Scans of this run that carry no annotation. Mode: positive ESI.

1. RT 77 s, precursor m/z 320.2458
mz,intensity
160.9931,6
162.9721,100
163.9737,7
164.9659,12
180.9158,7
180.9813,15
189.1319,7
203.9995,9
209.9754,13
228.0478,6
240.9866,50
242.9835,6
243.9571,6
249.0694,6

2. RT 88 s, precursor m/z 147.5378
mz,intensity
97.9935,76
104.9823,17
105.9792,74
106.9780,35
106.9977,100
114.9852,78
115.9806,17
116.0040,42
123.9891,29
126.9937,15
134.9143,19
136.9979,35
137.9963,23
146.0052,31

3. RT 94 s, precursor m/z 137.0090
mz,intensity
90.9797,5
97.9930,100
98.9891,8
106.9977,69
109.0735,5
114.9842,5
115.0250,5
116.0042,25
116.9689,6
117.0012,9
119.9998,5
121.0946,5
129.0104,5
134.9482,5

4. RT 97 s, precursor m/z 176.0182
mz,intensity
97.9925,53
98.9218,6
99.9886,10
100.0796,6
101.0005,26
106.9991,54
107.9964,10
116.0038,34
117.0013,12
136.9995,100
137.0247,6
137.9974,12
146.0054,50
147.0037,22

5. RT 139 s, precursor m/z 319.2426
mz,intensity
86.9660,10
116.9667,6
134.9966,6
154.0119,7
162.9724,100
163.0151,6
163.9747,10
164.9719,6
170.9508,7
180.9808,27
203.9168,6
240.9859,32
241.0990,7
245.1489,7

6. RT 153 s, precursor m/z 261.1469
mz,intensity
178.9417,100
180.9827,63
184.0269,62
184.9970,79
195.0320,60
198.9583,61
200.9212,82
203.9597,65
211.9614,67
230.1083,59
233.1829,63
236.9852,60
243.9012,60
245.0072,60

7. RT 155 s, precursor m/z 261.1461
mz,intensity
105.0680,26
116.1052,28
120.9194,26
129.0489,27
162.9733,38
178.9423,100
184.0321,27
185.1234,28
186.0922,26
220.0194,31
228.1378,27
232.9609,27
236.9789,27
241.0012,26

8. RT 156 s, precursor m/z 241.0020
mz,intensity
124.0869,7
135.0844,7
147.9485,8
162.9720,100
163.9788,10
166.9974,8
167.9762,7
180.9849,9
181.0466,8
199.9514,8
200.9235,7
220.9776,9
223.1625,8
239.1503,7

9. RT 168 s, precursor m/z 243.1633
mz,intensity
88.9558,13
103.0516,18
105.0680,100
122.0954,20
134.0224,13
135.0358,16
162.9706,73
163.9721,26
164.1045,88
209.1048,17
210.1307,13
224.0623,13
241.1050,15
241.1319,19

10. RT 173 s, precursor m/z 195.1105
mz,intensity
97.0285,44
105.0694,65
121.0957,54
123.0428,39
134.9818,54
135.0151,40
140.0449,39
146.9370,42
149.0592,100
150.9986,80
153.0944,40
179.1045,86
184.0667,42
193.0881,37

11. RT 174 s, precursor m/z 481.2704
mz,intensity
169.0417,16
169.1265,20
213.0523,14
227.0515,31
228.0555,19
229.0683,17
263.1247,13
265.1306,16
266.1426,14
447.2283,20
463.2274,35
464.2356,23
467.2166,19
479.2265,100

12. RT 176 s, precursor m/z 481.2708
mz,intensity
192.9668,29
195.0596,36
215.1017,26
217.1583,32
224.0977,25
240.0745,28
268.1160,25
293.1766,30
403.3616,27
406.1404,30
421.1718,25
478.2442,26
479.2239,100
479.3031,35

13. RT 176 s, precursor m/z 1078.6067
mz,intensity
272.1613,10
295.1755,9
322.2049,10
349.1842,34
369.2124,100
370.2154,15
388.1725,11
419.2238,10
538.2109,9
585.2776,10
682.3221,13
683.3459,10
710.3273,18
718.3932,15

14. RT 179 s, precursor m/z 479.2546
mz,intensity
226.1193,67
227.0467,100
229.0739,96
231.0996,80
260.1364,72
276.1660,91
324.1477,68
331.1294,68
348.1549,66
403.6854,67
433.2182,71
461.2102,89
462.2248,82
463.2198,67

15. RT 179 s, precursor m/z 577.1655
mz,intensity
107.0501,30
220.1112,33
257.0766,32
261.1453,29
334.0732,35
376.0877,69
377.2291,31
378.0953,54
397.1380,34
407.0394,29
448.1395,100
505.0677,35
575.3073,53
575.3568,32

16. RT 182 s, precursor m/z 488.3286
mz,intensity
109.0298,54
132.0507,43
134.0756,52
135.0754,44
244.0596,52
273.0988,43
281.1299,45
371.1229,49
413.2619,100
414.2707,43
423.2594,49
430.2944,55
472.7046,49
485.2609,58

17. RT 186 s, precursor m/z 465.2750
mz,intensity
166.0781,8
233.1105,9
244.0924,100
245.0946,14
246.0974,10
324.2168,9
333.1639,9
359.1845,8
385.1634,7
387.1824,7
412.2723,7
444.2674,7
463.2286,59
463.2775,23

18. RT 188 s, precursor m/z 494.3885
mz,intensity
97.0639,40
143.0808,40
296.1486,43
328.9126,40
351.2437,42
367.2565,100
368.2589,74
387.1661,43
401.1297,40
463.2292,59
465.2221,68
466.1026,43
491.2763,55
492.2826,43

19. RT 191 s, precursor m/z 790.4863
mz,intensity
164.1071,42
166.0912,34
229.0799,30
277.1938,49
293.1425,36
372.1783,40
399.2071,32
417.2254,40
487.2388,34
534.3071,32
687.3813,35
772.4211,100
773.4266,33
787.4183,33

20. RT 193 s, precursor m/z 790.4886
mz,intensity
164.1053,100
225.1388,32
277.1835,62
301.1467,41
372.1794,47
415.2560,38
416.2134,36
449.2638,31
487.2415,70
617.3434,42
690.2492,33
746.3965,35
772.4200,97
773.4247,49

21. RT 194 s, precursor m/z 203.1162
mz,intensity
106.9944,49
130.0683,74
137.0417,50
140.9532,46
146.0625,66
148.1216,53
152.0594,50
155.9694,47
161.1319,51
162.9707,47
171.0836,55
174.0530,100
180.0893,58
185.1403,45

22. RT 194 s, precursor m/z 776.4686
mz,intensity
156.0615,36
277.1500,34
287.1355,70
288.1418,46
348.2325,33
362.2352,31
377.2055,35
384.1847,55
402.1982,56
420.1040,29
487.2481,28
732.3826,83
758.4106,100
759.4136,51

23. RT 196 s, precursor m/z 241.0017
mz,intensity
64.9748,8
133.0657,7
137.1278,7
145.1043,8
161.0964,8
161.9716,11
162.9710,100
166.9693,8
174.9817,7
180.9841,19
181.1228,15
203.1026,74
239.1405,9
239.2482,8

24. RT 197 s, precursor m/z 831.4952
mz,intensity
109.0610,21
127.0511,17
139.0762,16
150.9374,19
157.9667,16
414.1570,17
491.2431,17
549.6054,16
682.3800,18
690.3721,17
767.4432,100
768.4507,63
769.4474,28
816.4221,17

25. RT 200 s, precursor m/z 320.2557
mz,intensity
103.0540,8
105.0674,10
134.0988,8
135.1010,8
160.9528,8
162.9716,100
164.9670,9
167.0417,8
180.9840,16
240.9846,82
241.9911,14
242.9886,9
281.0801,9
318.2741,9

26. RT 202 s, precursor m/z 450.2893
mz,intensity
97.0641,51
130.0686,50
146.1038,47
174.0961,47
179.0922,47
214.9218,100
218.0963,52
227.0633,75
302.2185,48
333.0921,51
336.0081,56
399.8759,57
413.2446,48
447.2374,88

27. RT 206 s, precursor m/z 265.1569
mz,intensity
103.0518,56
123.0914,55
139.0786,61
144.9486,57
154.0342,65
156.0962,100
167.0671,56
168.1106,59
184.0343,62
198.9847,59
202.1444,65
216.1017,57
223.9515,77
227.0525,61

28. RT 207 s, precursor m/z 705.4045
mz,intensity
156.1028,12
252.1571,27
253.1594,21
262.1431,9
272.1589,8
274.1445,10
364.1707,100
365.1727,21
366.1866,10
561.2686,9
661.2661,8
692.2315,8
703.2233,11
703.2766,15

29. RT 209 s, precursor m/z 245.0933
mz,intensity
105.0674,44
107.9809,31
132.9934,46
141.9965,44
162.9723,100
163.1114,33
164.9693,91
166.9633,98
166.9954,58
182.9778,34
203.1039,42
226.0775,32
243.0829,36
243.1497,51

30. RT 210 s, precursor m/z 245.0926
mz,intensity
162.9729,100
164.9676,66
166.9631,33
166.9912,33
167.0754,27
168.9896,60
173.1338,26
180.9816,27
185.0034,35
187.0014,42
188.0445,26
203.1052,32
208.1169,26
209.0322,26

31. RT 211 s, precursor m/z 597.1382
mz,intensity
291.1462,9
360.0842,10
394.0445,15
432.1479,17
448.1895,10
449.2688,10
466.1080,47
467.1051,14
561.1318,9
594.4544,10
595.0029,15
595.0923,100
595.2432,9
595.3068,15

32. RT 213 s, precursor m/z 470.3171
mz,intensity
132.9857,22
201.0088,25
245.0741,100
246.0741,30
321.0690,24
371.1158,24
389.1613,25
392.2330,47
397.2921,28
447.1657,29
465.2309,27
466.2555,61
468.2358,43
468.2681,69

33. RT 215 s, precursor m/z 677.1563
mz,intensity
211.9948,47
227.0032,26
380.0651,38
385.1955,33
387.2098,30
420.6842,28
452.1227,100
453.1285,68
454.1214,75
525.6613,25
573.2031,27
641.1344,65
657.2383,28
675.2202,37

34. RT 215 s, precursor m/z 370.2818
mz,intensity
119.0835,70
123.0749,45
125.0559,42
146.1167,100
147.1159,44
159.0847,42
207.1329,61
214.9171,79
290.1075,49
292.0192,45
295.1601,47
301.1881,48
324.2505,55
329.0504,45

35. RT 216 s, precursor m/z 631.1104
mz,intensity
148.0829,19
233.1158,22
390.4077,20
394.0447,20
414.4488,19
466.1051,42
468.1058,29
560.2626,19
595.0930,100
596.0962,25
597.0845,33
598.1078,33
612.2788,22
629.3402,45

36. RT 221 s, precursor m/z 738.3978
mz,intensity
164.1029,46
184.0775,10
290.1364,100
291.1429,23
339.0530,9
348.1655,9
403.2209,27
404.2250,12
435.2169,10
471.2557,10
594.3060,9
608.2645,11
622.3400,15
735.4247,9

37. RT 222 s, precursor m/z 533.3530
mz,intensity
150.0999,29
239.0668,27
289.1823,27
385.1695,35
406.2199,100
408.2283,29
408.8277,28
427.2444,28
447.2320,29
472.6524,29
495.1726,29
531.2304,33
531.2978,63
531.3367,41

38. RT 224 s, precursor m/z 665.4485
mz,intensity
186.1628,81
187.1580,63
201.0565,61
249.1636,69
281.1733,65
322.1976,64
346.2189,64
371.2304,100
379.1794,63
408.6591,69
439.2043,89
553.2442,68
565.2740,72
571.1744,77

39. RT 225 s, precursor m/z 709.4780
mz,intensity
100.1072,38
164.1032,42
176.0314,35
177.0999,36
289.1318,35
290.1389,41
291.1353,40
347.2047,35
437.1922,55
438.2067,37
447.2364,40
448.2412,100
449.2255,53
527.0809,37

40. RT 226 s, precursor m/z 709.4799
mz,intensity
157.1074,29
164.1084,30
227.1407,29
281.1597,27
290.1318,39
291.1588,25
389.2089,35
437.1913,100
438.1943,29
439.2137,33
447.2320,38
510.3633,27
621.2627,26
693.2371,31

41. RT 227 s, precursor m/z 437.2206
mz,intensity
132.9531,58
211.0631,97
229.0847,63
273.0947,61
273.9542,55
297.1354,70
301.1198,58
358.2004,71
361.1330,74
361.2542,56
379.1497,68
434.2849,60
435.2337,100
435.2657,97

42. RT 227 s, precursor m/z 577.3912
mz,intensity
109.1024,69
119.0769,66
164.0998,65
239.0419,70
293.2031,70
303.1350,70
328.1510,65
419.2209,69
424.1722,65
445.2664,64
499.1541,100
501.5122,91
502.1721,66
575.3205,81

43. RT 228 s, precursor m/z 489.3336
mz,intensity
143.0473,85
166.1292,98
174.0456,82
202.0620,80
205.0493,87
210.1624,93
211.0693,97
221.0891,80
229.0883,97
251.1746,80
362.6780,88
401.2407,78
412.2469,100
440.3260,87

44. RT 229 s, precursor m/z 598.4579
mz,intensity
105.0710,18
133.0817,18
177.1101,18
186.0729,20
230.0897,17
309.2086,18
310.1648,21
310.2323,25
321.1440,17
395.1089,17
409.1757,20
471.3156,100
472.3192,24
482.1320,19

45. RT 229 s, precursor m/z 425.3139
mz,intensity
121.0638,55
122.9081,58
163.1084,57
176.1262,57
181.0707,59
185.1548,57
194.0988,64
215.0900,83
216.0915,100
217.0985,65
219.1708,85
275.1085,54
350.1215,55
423.2693,89

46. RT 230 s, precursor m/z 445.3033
mz,intensity
156.0911,66
206.1310,80
217.0828,64
217.1150,73
238.0798,69
245.1238,65
303.1733,64
315.8198,69
340.1165,68
354.1327,76
422.1990,74
439.7126,65
442.2781,100
443.3301,81

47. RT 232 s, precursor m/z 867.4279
mz,intensity
163.0273,7
273.1449,7
273.3292,8
353.9309,7
377.0202,7
408.2487,7
437.1941,17
438.1985,10
453.1646,100
454.1674,12
455.1658,8
533.3162,8
634.2183,7
768.2619,8

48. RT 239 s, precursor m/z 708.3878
mz,intensity
99.0414,11
164.1051,58
290.1373,100
291.1377,16
403.2171,13
452.1253,13
453.1325,14
580.2977,15
581.1315,9
664.2677,9
705.1448,15
705.2523,18
706.1405,9
706.2611,13

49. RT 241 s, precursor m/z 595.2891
mz,intensity
149.0946,15
202.1224,32
215.1557,16
293.1423,21
379.3152,17
458.3109,15
471.3186,100
472.3210,34
484.3589,18
563.2077,20
570.4038,23
591.2639,16
593.2855,16
593.3301,25

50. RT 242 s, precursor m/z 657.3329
mz,intensity
202.0485,36
238.1080,35
259.1423,34
311.1479,35
422.2450,34
446.1711,39
459.2834,34
500.0973,38
510.2338,44
532.2758,36
548.7668,37
565.2490,100
582.2300,62
593.2407,35

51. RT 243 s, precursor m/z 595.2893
mz,intensity
105.0756,18
167.0494,18
281.1335,18
345.1621,20
431.1706,20
462.0558,17
471.3174,100
472.3183,38
485.3519,19
561.2579,22
578.2508,17
593.2408,19
593.2758,22
593.3275,37

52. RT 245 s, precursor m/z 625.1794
mz,intensity
222.0180,13
227.1166,12
346.1460,16
347.1458,16
354.2301,11
355.1635,12
380.1046,25
390.1331,87
391.1345,15
424.0910,53
426.1027,31
442.3207,12
589.1666,12
623.1232,100

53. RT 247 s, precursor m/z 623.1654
mz,intensity
178.0261,10
182.0280,12
222.0190,66
223.0206,10
261.7561,9
380.1035,26
381.1122,11
390.1323,24
391.1342,10
424.0933,100
425.0932,18
426.0908,36
427.0926,11
589.1710,9

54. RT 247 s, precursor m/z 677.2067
mz,intensity
180.0471,30
182.0253,53
183.0276,19
198.0560,40
199.0576,13
200.0334,19
211.0515,100
215.0820,13
239.0460,12
410.7167,13
418.1924,12
453.1245,12
641.1749,17
675.2957,14

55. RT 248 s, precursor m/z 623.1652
mz,intensity
151.9760,15
222.0175,53
380.1005,27
388.1160,14
390.1346,43
424.0929,100
425.0979,21
426.0934,44
427.0995,13
428.0961,10
484.9640,9
581.1154,8
581.1490,9
589.1714,8

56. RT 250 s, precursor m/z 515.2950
mz,intensity
123.0782,75
160.0776,79
175.0214,79
224.0617,78
280.9996,90
363.1032,100
379.2881,76
435.1383,78
436.1867,78
439.1414,76
451.2032,79
468.2386,89
488.1295,97
501.2857,76

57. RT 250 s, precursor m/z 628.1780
mz,intensity
222.0170,11
224.0178,6
346.1432,6
390.1323,33
391.1353,16
392.1346,7
424.0967,6
426.0907,45
427.0953,8
545.1714,8
555.0897,6
589.1613,7
625.1274,100
626.1312,59

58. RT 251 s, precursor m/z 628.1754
mz,intensity
206.0199,5
222.0192,8
346.1367,11
382.1012,15
390.1334,44
391.1324,9
424.0888,5
425.0992,5
426.0937,29
427.0928,13
428.0956,7
625.1250,100
625.2087,5
626.1289,39

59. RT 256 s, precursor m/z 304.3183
mz,intensity
135.0771,29
136.1119,100
147.0529,20
181.0415,18
181.1594,34
182.0740,19
187.0341,17
201.1327,17
212.2373,30
215.1898,22
223.0920,38
271.7520,19
274.8976,17
285.2207,17

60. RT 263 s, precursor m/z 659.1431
mz,intensity
222.0190,30
380.1050,16
424.0952,100
425.1003,18
426.0904,24
427.0946,13
553.0877,17
581.1276,16
623.1226,88
624.1297,12
625.1188,29
626.1262,16
657.2109,14
657.2477,11

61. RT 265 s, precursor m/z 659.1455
mz,intensity
222.0177,24
380.1042,19
382.1006,7
424.0947,100
425.0979,27
426.0924,31
427.0928,6
579.1375,12
580.1346,7
581.1331,5
623.1240,74
624.1284,29
625.1230,35
626.1251,10

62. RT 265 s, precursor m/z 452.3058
mz,intensity
133.1015,23
154.8951,30
165.1076,29
166.0816,100
175.1561,24
191.0748,28
194.0776,62
207.0910,28
212.0512,26
303.1946,23
319.1930,28
349.2921,27
375.1792,26
449.0991,25

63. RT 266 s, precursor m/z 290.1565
mz,intensity
119.0837,42
144.0921,46
145.1013,67
160.1328,94
164.1070,100
165.0753,64
185.0293,42
191.1407,47
207.1383,43
210.0849,40
220.9267,54
258.1338,41
271.1702,61
288.1375,42

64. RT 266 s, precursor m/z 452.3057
mz,intensity
132.0918,41
166.0826,82
190.8519,47
194.0769,100
195.0791,43
224.0915,38
255.0159,40
258.1178,53
289.0707,39
315.1732,38
320.0397,45
373.1962,38
381.1510,43
450.2890,48

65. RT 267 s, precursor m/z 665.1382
mz,intensity
222.0175,18
424.0922,15
425.0962,15
426.0902,38
427.0929,32
581.1208,7
623.1246,8
624.1230,12
625.1239,32
626.1226,28
627.1206,10
661.1036,36
662.1010,100
663.0950,86

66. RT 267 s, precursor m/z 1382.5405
mz,intensity
623.1221,10
624.1266,7
625.1228,9
626.1335,3
627.1272,4
659.1020,100
660.1037,23
661.0964,98
662.1030,28
663.0963,27
664.1002,9
665.0941,4
744.3373,13
745.3351,6

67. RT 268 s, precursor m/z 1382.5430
mz,intensity
623.1236,12
624.1328,7
625.1196,7
659.1031,100
660.1053,43
661.0986,86
662.1002,26
663.0970,27
664.1036,6
744.3403,17
745.3417,4
746.3394,3

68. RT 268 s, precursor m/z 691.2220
mz,intensity
154.0663,19
164.0144,18
180.0476,23
182.0247,60
193.0437,42
198.0552,100
200.0391,24
211.0517,60
212.0568,53
215.0815,48
239.0485,22
257.0571,17
291.1352,24
453.1223,18

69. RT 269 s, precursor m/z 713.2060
mz,intensity
278.1312,10
417.0923,15
431.1163,13
433.2309,19
435.1100,10
560.3271,18
573.6789,10
633.1929,58
634.1832,23
635.1955,30
677.1782,100
678.1834,43
679.1841,39
680.1768,17

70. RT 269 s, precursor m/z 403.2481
mz,intensity
158.9917,11
164.1077,25
165.1139,16
238.7440,12
244.9809,11
262.1456,15
290.1395,46
312.1402,12
323.3061,11
347.0770,100
348.0775,57
383.2251,12
385.1504,13
401.2200,32

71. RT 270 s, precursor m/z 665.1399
mz,intensity
222.0166,13
382.1021,9
424.0938,22
425.0950,14
426.0904,67
427.0937,27
428.0880,9
624.1258,13
625.1208,50
626.1242,29
627.1244,14
661.0967,34
662.1007,100
663.0993,88

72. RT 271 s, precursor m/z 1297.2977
mz,intensity
410.6857,3
461.0083,4
538.0357,4
623.1229,26
625.1210,9
659.1021,100
660.1039,50
661.0985,99
661.2142,5
662.1011,34
663.0959,29
664.1025,8
665.0057,4
744.3496,5

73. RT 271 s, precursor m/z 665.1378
mz,intensity
222.0202,20
382.0980,7
424.0928,13
425.0965,15
426.0926,39
427.0962,18
428.0888,17
624.1230,16
625.1222,30
626.1264,26
627.1206,10
661.0975,32
662.1033,66
663.0974,100

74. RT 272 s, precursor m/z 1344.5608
mz,intensity
331.6839,8
424.1284,6
623.1275,18
624.1309,15
625.1187,10
659.1006,100
660.1051,20
661.0980,41
662.0997,15
706.3600,44
707.3627,23
708.3694,9
713.1653,9
933.9745,7

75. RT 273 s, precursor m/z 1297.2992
mz,intensity
477.2423,5
565.3345,7
623.1283,8
625.1242,11
641.1021,5
659.0992,100
659.5997,6
660.1025,25
661.0974,75
662.1035,25
663.0992,28
716.1606,6
744.3368,8
812.3828,5

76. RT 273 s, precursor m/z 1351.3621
mz,intensity
354.9918,6
623.1356,10
624.1256,7
659.1031,100
660.1063,41
661.0989,64
661.1814,9
662.0977,25
663.0952,14
664.1057,6
665.0897,6
707.3694,5
715.1509,6
744.3427,7

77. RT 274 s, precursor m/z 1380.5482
mz,intensity
623.1240,14
624.1321,2
625.1196,6
659.1028,100
659.1982,2
660.1062,40
661.1002,85
662.1017,25
663.0999,17
664.0948,6
715.1489,2
744.3371,15
745.3344,3
746.3481,5

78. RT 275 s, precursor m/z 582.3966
mz,intensity
180.0549,38
208.8120,43
279.1548,46
353.0819,41
391.2346,41
405.2301,100
409.2150,51
444.7823,40
469.5429,39
502.7134,39
513.2958,41
518.5305,42
524.2203,41
580.3069,44

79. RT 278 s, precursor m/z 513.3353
mz,intensity
127.0742,100
225.1145,55
233.1097,46
300.9148,58
356.7336,53
388.8322,51
389.6790,47
409.8424,48
417.5013,52
418.1318,50
465.1534,63
477.2676,63
493.2479,55
511.2297,75

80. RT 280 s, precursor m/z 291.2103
mz,intensity
98.0942,52
117.1477,44
144.1017,59
152.9395,52
160.1319,57
164.1040,100
165.0488,45
186.9974,47
223.1749,54
232.7423,61
266.9146,54
273.2470,45
289.1168,51
289.2137,45

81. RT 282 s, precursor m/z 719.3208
mz,intensity
264.1189,40
276.1677,37
290.1356,55
403.2345,60
524.2407,60
572.2120,39
617.2411,38
627.2303,68
628.2236,86
646.2462,46
647.2467,42
655.2175,64
701.2654,100
717.4602,44

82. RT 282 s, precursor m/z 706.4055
mz,intensity
236.1064,79
286.0701,79
303.1666,76
339.1191,73
343.1634,81
345.2416,73
417.2573,84
443.1125,100
498.8110,85
535.2499,84
564.2078,74
627.0905,79
687.3491,97
703.3245,87

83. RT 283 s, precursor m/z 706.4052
mz,intensity
233.0791,46
240.0327,75
254.0788,55
312.1169,64
354.1552,50
417.2342,90
422.1990,46
442.0997,100
452.1375,56
473.2495,48
524.2962,62
524.3116,61
542.2507,65
703.7411,51

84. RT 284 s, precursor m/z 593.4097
mz,intensity
121.0622,8
139.0057,6
194.1266,14
209.1176,6
235.1278,12
239.0969,11
291.2028,8
307.1556,33
309.2010,100
310.2086,24
323.1256,12
325.1679,7
507.2906,12
575.3676,11

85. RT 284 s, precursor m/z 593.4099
mz,intensity
234.1288,6
235.1291,17
236.0636,5
289.1484,5
291.1808,8
307.1581,34
308.1575,9
309.2023,100
310.2061,18
325.1678,28
343.1709,6
420.1286,5
507.3015,13
590.3259,5

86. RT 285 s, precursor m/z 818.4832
mz,intensity
151.0768,29
245.1676,24
279.1277,24
304.3147,27
329.1431,35
398.2170,25
407.9469,23
426.1979,45
444.2072,42
536.1713,24
800.4227,100
801.4318,43
802.4213,37
816.4603,25

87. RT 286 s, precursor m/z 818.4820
mz,intensity
197.0775,38
251.2068,39
283.1402,64
329.1432,59
330.1428,66
426.1931,36
436.2827,41
493.2088,40
496.5738,36
506.2224,42
800.4254,49
801.4239,39
815.4620,43
816.4381,100

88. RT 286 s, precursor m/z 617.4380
mz,intensity
170.1141,8
245.1099,10
257.1105,24
313.1719,24
315.1740,8
331.1331,8
331.1834,100
332.1867,23
333.1931,17
334.1387,9
335.2165,8
376.1321,9
529.2803,9
615.3376,15

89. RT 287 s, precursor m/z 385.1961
mz,intensity
121.0597,7
147.1158,4
186.0869,4
193.0525,4
235.1300,15
239.0959,6
247.1289,4
257.1000,5
307.1529,12
308.1593,4
309.2029,100
310.2054,24
325.1694,5
369.2774,4

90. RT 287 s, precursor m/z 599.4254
mz,intensity
105.0640,9
169.1058,10
217.7464,8
235.1300,26
236.1325,26
309.2015,100
310.2049,94
311.1477,11
311.2048,13
313.1731,83
314.1778,28
331.1788,9
436.0941,8
596.3886,10

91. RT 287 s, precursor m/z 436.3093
mz,intensity
99.0289,77
119.0881,88
199.0608,65
239.0930,100
243.1434,64
290.8843,65
291.2035,70
307.1533,70
313.1628,67
363.0468,68
365.3181,75
382.0690,67
399.3067,67
409.3517,81

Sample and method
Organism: Cyanobacteria
MS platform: maXis
Study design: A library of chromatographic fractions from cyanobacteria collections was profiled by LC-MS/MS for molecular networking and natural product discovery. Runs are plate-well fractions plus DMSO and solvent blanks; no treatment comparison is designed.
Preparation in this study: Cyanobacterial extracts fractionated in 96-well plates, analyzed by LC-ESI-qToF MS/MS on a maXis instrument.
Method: LC-ESI-qToF MS/MS, maXis
Project: Cyanobacteria
Accession: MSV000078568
